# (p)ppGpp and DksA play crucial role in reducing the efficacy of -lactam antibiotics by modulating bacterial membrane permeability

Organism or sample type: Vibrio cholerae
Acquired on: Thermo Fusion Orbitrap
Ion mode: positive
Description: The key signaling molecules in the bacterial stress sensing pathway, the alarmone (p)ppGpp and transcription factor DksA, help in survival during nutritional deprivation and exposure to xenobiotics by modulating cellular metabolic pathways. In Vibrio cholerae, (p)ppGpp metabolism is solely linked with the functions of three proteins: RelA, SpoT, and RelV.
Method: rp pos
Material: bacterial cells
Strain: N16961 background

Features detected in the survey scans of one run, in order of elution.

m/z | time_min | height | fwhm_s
149.9974 | 12.56 | 1.7e4 | 82
227.1643 | 12.56 | 6.8e3 | 60
284.9286 | 12.56 | 6.5e3 | 76
172.1414 | 12.56 | 5.7e3 | 20
133.9599 | 12.59 | 5.0e3 | 25
163.1118 | 12.59 | 5.0e3 | 18
139.0503 | 12.59 | 4.9e3 | 21
137.0595 | 12.62 | 5.1e3 | 9
236.2090 | 12.62 | 4.6e3 | 25
289.2375 | 12.62 | 3.6e3 | 12
231.0112 | 12.65 | 4.7e3 | 34
617.1963 | 12.65 | 3.9e3 | 30
152.0166 | 12.68 | 5.9e3 | 27
316.1333 | 12.68 | 5.4e3 | 98
104.0788 | 12.68 | 3.8e3 | 23
255.2683 | 12.68 | 3.7e3 | 11
141.0909 | 12.71 | 1.2e4 | 7
183.1016 | 12.71 | 1.1e4 | 30
171.1016 | 12.71 | 7.6e3 | 50
129.0546 | 12.71 | 5.6e3 | 34
122.9296 | 12.71 | 5.5e3 | 35
229.2163 | 12.71 | 4.6e3 | 9
203.0591 | 12.74 | 4.9e3 | 14
251.2370 | 12.77 | 4.7e3 | 51
327.0082 | 12.77 | 4.3e3 | 9
262.9830 | 12.80 | 5.5e3 | 44
115.0379 | 12.80 | 5.3e3 | 34
251.2006 | 12.80 | 5.0e3 | 43
115.0867 | 12.80 | 4.9e3 | 14
185.0804 | 12.80 | 4.0e3 | 11
352.2825 | 12.80 | 4.0e3 | 16
165.0910 | 12.83 | 1.4e4 | 34
226.0975 | 12.83 | 5.3e3 | 9
265.2164 | 12.83 | 4.6e3 | 39
137.0594 | 12.83 | 4.2e3 | 9
393.2976 | 12.86 | 6.7e3 | 55
257.2112 | 12.86 | 6.5e3 | 82
229.1430 | 12.86 | 3.8e3 | 28
183.1015 | 12.89 | 1.0e4 | 12
597.6782 | 12.89 | 9.1e3 | 27
129.0543 | 12.89 | 6.2e3 | 16
117.1023 | 12.89 | 4.9e3 | 27
219.2108 | 12.89 | 4.2e3 | 45
195.1015 | 12.92 | 6.3e3 | 43
201.1122 | 12.92 | 5.6e3 | 25
203.1067 | 12.92 | 5.1e3 | 9
148.9757 | 12.95 | 3.6e4 | 9
306.2430 | 12.95 | 4.0e3 | 20
214.1883 | 12.98 | 5.0e3 | 18
116.0166 | 12.98 | 4.8e3 | 11
259.1904 | 12.98 | 4.5e3 | 16
239.1490 | 12.98 | 4.3e3 | 12
100.0394 | 12.98 | 4.1e3 | 9
280.0969 | 12.98 | 3.9e3 | 27
181.0847 | 12.98 | 3.7e3 | 14
138.9895 | 12.98 | 3.3e3 | 14
239.0762 | 13.01 | 5.1e3 | 25
173.0804 | 13.01 | 5.0e3 | 76
110.0601 | 13.01 | 4.3e3 | 20
197.1171 | 13.04 | 6.0e3 | 64
194.1468 | 13.04 | 5.9e3 | 50
272.2302 | 13.04 | 5.6e3 | 43
289.2376 | 13.04 | 4.7e3 | 18
153.0544 | 13.04 | 4.3e3 | 23
179.1054 | 13.07 | 4.4e3 | 36
449.1215 | 13.07 | 3.2e3 | 14
278.1833 | 13.10 | 5.5e3 | 55
95.0605 | 13.10 | 4.2e3 | 16
141.0910 | 13.13 | 1.7e4 | 36
207.2108 | 13.13 | 5.0e3 | 34
153.0071 | 13.13 | 4.8e3 | 20
469.0992 | 13.16 | 4.6e3 | 16
178.0355 | 13.16 | 3.5e3 | 19
162.9914 | 13.18 | 4.6e4 | 20
183.1013 | 13.18 | 7.8e3 | 7
126.0551 | 13.18 | 6.8e3 | 73
341.3052 | 13.18 | 4.4e3 | 14
279.2724 | 13.18 | 4.3e3 | 22
236.2091 | 13.21 | 4.8e3 | 27
334.1438 | 13.21 | 3.8e3 | 25
307.1123 | 13.24 | 5.8e3 | 66
227.1642 | 13.24 | 5.5e3 | 25
173.1537 | 13.24 | 5.4e3 | 18
218.1833 | 13.24 | 4.6e3 | 29
86.1047 | 13.27 | 5.2e3 | 27
141.0547 | 13.27 | 4.9e3 | 39
88.0395 | 13.27 | 4.2e3 | 14
175.0965 | 13.27 | 4.2e3 | 14
133.9595 | 13.27 | 4.1e3 | 16
171.0639 | 13.27 | 3.9e3 | 11
115.0387 | 13.31 | 7.5e3 | 37
115.0867 | 13.31 | 3.8e3 | 29
243.1955 | 13.34 | 6.4e3 | 92
208.1778 | 13.34 | 5.4e3 | 52
239.2369 | 13.34 | 4.7e3 | 36
165.0910 | 13.37 | 1.9e4 | 16
183.1012 | 13.37 | 1.1e4 | 11
191.1278 | 13.37 | 5.3e3 | 11
122.9296 | 13.37 | 4.8e3 | 36
206.0668 | 13.37 | 4.5e3 | 32
